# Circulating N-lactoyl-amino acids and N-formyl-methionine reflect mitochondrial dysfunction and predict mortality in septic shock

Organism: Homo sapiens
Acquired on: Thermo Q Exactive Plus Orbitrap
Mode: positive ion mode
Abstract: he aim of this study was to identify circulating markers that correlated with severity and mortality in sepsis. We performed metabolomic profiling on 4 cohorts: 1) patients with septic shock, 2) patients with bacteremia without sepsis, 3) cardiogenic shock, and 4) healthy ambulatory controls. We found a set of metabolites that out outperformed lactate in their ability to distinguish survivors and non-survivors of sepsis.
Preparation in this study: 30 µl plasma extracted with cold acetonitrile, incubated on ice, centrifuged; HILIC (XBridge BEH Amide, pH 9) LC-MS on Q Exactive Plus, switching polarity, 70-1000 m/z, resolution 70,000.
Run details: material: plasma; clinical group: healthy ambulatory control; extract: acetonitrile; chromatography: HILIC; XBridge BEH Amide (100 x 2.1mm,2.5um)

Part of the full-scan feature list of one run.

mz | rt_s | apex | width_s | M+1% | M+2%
368.002 | 389 | 8.2e4 | 6 | - | -
288.004 | 389 | 6.5e4 | 11 | - | -
216.134 | 389 | 6.0e4 | 6 | - | -
363.998 | 389 | 3.9e4 | 6 | - | -
151.070 | 389 | 3.7e4 | 11 | - | -
145.097 | 391 | 3.6e5 | 6 | - | -
346.020 | 391 | 3.0e5 | 9 | - | -
320.034 | 391 | 2.2e5 | 10 | - | -
298.101 | 391 | 1.9e5 | 7 | - | -
365.203 | 391 | 1.8e5 | 6 | - | -
286.916 | 391 | 1.7e5 | 9 | - | -
270.885 | 391 | 1.7e5 | 9 | - | -
371.187 | 391 | 1.6e5 | 11 | - | -
371.223 | 391 | 1.3e5 | 6 | - | -
108.056 | 391 | 1.2e5 | 20 | - | -
99.067 | 391 | 6.0e4 | 16 | - | -
368.919 | 391 | 6.0e4 | 4 | - | -
500.962 | 391 | 6.0e4 | 4 | - | -
376.849 | 391 | 5.9e4 | 7 | - | -
342.016 | 391 | 5.5e4 | 5 | - | -
138.055 | 391 | 4.6e4 | 17 | - | -
522.944 | 391 | 4.2e4 | 7 | - | -
89.042 | 391 | 3.7e4 | 12 | - | -
298.052 | 392 | 8.0e5 | 12 | 9 | 9
114.066 | 392 | 2.5e5 | 25 | - | -
90.055 | 392 | 1.4e5 | 74 | - | -
375.187 | 392 | 1.3e5 | 7 | - | -
166.916 | 392 | 8.9e4 | 9 | - | -
497.095 | 392 | 5.4e4 | 5 | - | -
253.079 | 392 | 4.9e4 | 6 | - | -
122.060 | 392 | 3.4e4 | 18 | - | -
316.083 | 393 | 7.6e5 | 5 | - | -
160.060 | 393 | 6.7e5 | 5 | - | -
382.837 | 393 | 5.5e5 | 6 | - | -
183.965 | 393 | 3.0e5 | 7 | - | -
502.786 | 393 | 1.9e5 | 6 | - | -
120.066 | 393 | 1.7e5 | 44 | - | -
93.065 | 393 | 1.7e5 | 67 | - | -
137.983 | 393 | 1.5e5 | 6 | - | -
435.016 | 393 | 1.5e5 | 6 | 29 | -
158.912 | 393 | 1.3e5 | 6 | - | -
264.884 | 393 | 1.2e5 | 6 | - | -
133.061 | 393 | 1.2e5 | 21 | - | -
144.934 | 393 | 1.1e5 | 6 | - | -
171.076 | 393 | 1.1e5 | 11 | - | -
106.050 | 393 | 1.1e5 | 20 | - | -
286.103 | 393 | 9.9e4 | 9 | - | -
213.087 | 393 | 9.8e4 | 6 | - | -
305.145 | 393 | 9.7e4 | 5 | - | -
240.906 | 393 | 9.5e4 | 6 | - | -
398.811 | 393 | 8.4e4 | 5 | - | -
178.090 | 393 | 8.3e4 | 10 | - | -
214.032 | 393 | 7.5e4 | 9 | - | -
309.129 | 393 | 7.4e4 | 5 | - | -
257.932 | 393 | 7.4e4 | 5 | - | -
128.071 | 393 | 7.0e4 | 21 | - | -
96.044 | 393 | 6.6e4 | 20 | - | -
413.034 | 393 | 6.5e4 | 6 | - | -
576.947 | 393 | 5.6e4 | 6 | - | -
348.070 | 393 | 5.3e4 | 16 | - | -
782.569 | 393 | 5.3e4 | 10 | - | -
89.035 | 393 | 4.7e4 | 9 | - | -
117.074 | 393 | 4.7e4 | 12 | - | -
101.035 | 393 | 4.6e4 | 16 | - | -
194.102 | 393 | 3.6e4 | 14 | - | -
540.742 | 393 | 3.4e4 | 5 | - | -
148.073 | 393 | 3.3e4 | 5 | - | -
118.061 | 393 | 3.0e4 | 14 | - | -
284.870 | 394 | 5.8e5 | 7 | - | -
88.076 | 394 | 5.3e5 | 30 | 5 | -
132.077 | 394 | 3.9e5 | 18 | - | -
404.819 | 394 | 2.9e5 | 6 | - | -
135.096 | 394 | 2.4e5 | 18 | - | -
104.071 | 394 | 2.1e5 | 20 | - | -
278.862 | 394 | 2.0e5 | 6 | - | -
456.998 | 394 | 1.5e5 | 7 | 21 | -
426.801 | 394 | 1.3e5 | 6 | - | -
524.768 | 394 | 1.3e5 | 6 | - | -
231.098 | 394 | 1.1e5 | 6 | - | -
300.844 | 394 | 1.1e5 | 6 | - | -
123.055 | 394 | 9.2e4 | 22 | - | -
448.783 | 394 | 8.9e4 | 6 | - | -
384.832 | 394 | 7.4e4 | 5 | - | -
128.107 | 394 | 6.8e4 | 21 | - | -
546.750 | 394 | 6.7e4 | 6 | - | -
98.071 | 394 | 5.1e4 | 20 | - | -
126.066 | 394 | 4.9e4 | 18 | - | -
420.793 | 394 | 4.9e4 | 6 | - | -
363.223 | 394 | 4.6e4 | 9 | - | -
119.086 | 394 | 4.3e4 | 17 | - | -
286.865 | 394 | 4.2e4 | 6 | - | -
442.774 | 394 | 4.1e4 | 5 | - | -
110.060 | 394 | 3.7e4 | 17 | - | -
590.713 | 394 | 3.4e4 | 6 | - | -
568.732 | 394 | 3.3e4 | 5 | - | -
598.929 | 394 | 3.1e4 | 6 | - | -
238.092 | 394 | 3.1e4 | 9 | - | -
250.987 | 394 | 3.1e4 | 7 | - | -
308.847 | 394 | 3.1e4 | 6 | - | -
205.947 | 394 | 3.0e4 | 5 | - | -
